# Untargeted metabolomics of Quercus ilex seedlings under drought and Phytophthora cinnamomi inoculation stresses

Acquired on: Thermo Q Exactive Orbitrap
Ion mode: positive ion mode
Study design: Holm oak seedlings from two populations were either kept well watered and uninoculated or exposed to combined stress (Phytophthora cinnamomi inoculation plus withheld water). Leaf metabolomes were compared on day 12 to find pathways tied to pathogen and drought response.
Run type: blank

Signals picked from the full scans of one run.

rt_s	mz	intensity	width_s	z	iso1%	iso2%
700	242.8727	3.0e5	3	-	-	-
700	254.8991	2.9e5	3	-	-	-
700	197.0060	3.4e5	5	-	-	-
700	200.9735	3.4e5	3	-	-	-
700	504.8663	3.1e5	3	-	-	-
700	298.2817	3.6e5	3	-	-	-
700	171.1488	2.9e5	2	-	-	-
701	101.0983	5.3e5	2	-	-	-
701	237.0739	3.7e5	6	-	-	-
701	341.2658	2.9e5	2	-	-	-
701	106.9997	2.9e5	3	-	-	-
701	143.0676	3.9e5	25	-	-	-
701	184.9293	3.6e5	3	-	-	-
701	235.0096	3.5e5	10	-	-	-
701	139.9876	3.4e5	4	-	-	-
701	230.8894	3.3e5	3	-	-	-
701	255.1198	5.1e5	80	-	-	-
701	156.0264	4.2e5	5	-	-	-
701	201.0230	3.4e5	9	-	-	-
702	201.1004	8.4e5	12	-	-	-
702	467.3158	5.8e5	2	-	-	-
702	927.6915	3.8e5	11	-	-	-
702	167.9878	3.6e5	17	-	-	-
702	202.9457	3.3e5	2	-	-	-
702	87.9604	3.1e5	6	-	-	-
702	409.3282	9.6e5	2	-	-	-
702	189.0431	3.9e5	8	-	-	-
702	165.0882	3.4e5	3	-	-	-
702	167.0676	3.3e5	4	-	-	-
703	197.1145	4.8e5	22	-	-	-
703	337.2346	4.5e5	18	-	-	-
703	74.0680	4.1e5	4	-	-	-
703	340.9314	4.0e5	34	-	-	-
703	122.0809	3.9e5	4	-	-	-
703	201.1221	3.9e5	10	-	-	-
703	293.9343	3.6e5	7	-	-	-
703	197.0060	3.2e5	1	-	-	-
703	130.0554	3.0e5	4	-	-	-
703	335.2552	2.9e5	4	-	-	-
703	498.8495	3.6e5	2	-	-	-
703	376.3543	1.1e6	2	-	-	-
703	237.1456	6.6e5	122	-	-	-
703	354.3721	4.2e5	2	-	-	-
704	159.9685	4.1e5	5	-	-	-
704	124.9722	3.3e5	10	-	-	-
704	142.9611	2.5e5	3	-	-	-
704	610.1832	1.5e6	2	1	51	34
704	158.9974	4.2e5	12	-	-	-
704	487.3597	3.8e5	9	-	-	-
704	302.9362	3.6e5	3	-	-	-
704	138.0547	3.1e5	4	-	-	-
704	569.4324	2.9e5	3	-	-	-
704	229.1406	4.8e5	60	-	-	-
704	219.1739	3.2e5	3	-	-	-
704	523.5997	3.0e5	2	-	-	-
704	104.0097	2.9e5	4	-	-	-
704	71.9880	2.8e5	2	-	-	-
705	231.9636	4.2e5	3	-	-	-
705	164.9908	3.4e5	8	-	-	-
705	185.1062	4.0e5	63	-	-	-
705	301.1589	3.6e5	78	-	-	-
705	123.0995	3.1e5	5	-	-	-
705	341.2659	3.7e5	5	-	-	-
706	87.0830	5.8e5	8	-	-	-
706	285.1669	3.7e5	9	-	-	-
706	153.9482	2.9e5	3	-	-	-
706	116.9900	1.3e6	8	-	-	-
706	133.0396	7.6e5	25	-	-	-
706	696.8453	5.0e5	57	-	-	-
706	267.1563	3.4e5	8	-	-	-
706	164.9914	3.1e5	2	-	-	-
706	171.1488	3.0e5	4	-	-	-
706	609.5921	1.1e6	2	-	-	-
706	184.9293	4.1e5	8	-	-	-
706	217.0378	4.0e5	6	-	-	-
706	91.9798	4.0e5	3	-	-	-
706	311.2553	3.5e5	5	-	-	-
707	217.0466	4.6e5	49	-	-	-
707	159.9683	3.6e5	2	-	-	-
707	136.9693	3.1e5	4	-	-	-
707	116.9815	1.3e6	11	-	-	-
707	201.0995	8.6e5	5	-	-	-
707	200.9735	3.6e5	3	-	-	-
707	120.1016	3.4e5	5	-	-	-
707	690.8280	3.3e5	6	-	-	-
707	334.9144	3.2e5	3	-	-	-
707	139.0543	3.7e5	8	-	-	-
708	335.2553	3.7e5	2	-	-	-
708	140.9615	3.4e5	14	-	-	-
708	281.1721	3.2e5	5	-	-	-
708	124.0755	5.2e5	68	-	-	-
708	253.1770	4.5e5	14	-	-	-
708	122.0809	4.2e5	8	-	-	-
708	928.6935	3.8e5	6	-	-	-
708	257.1354	3.6e5	5	-	-	-
708	227.9692	3.4e5	3	-	-	-
708	94.0650	3.2e5	3	-	-	-
708	206.9872	5.0e5	62	-	-	-
708	346.9569	4.1e5	10	-	-	-
708	504.8662	2.6e5	2	-	-	-
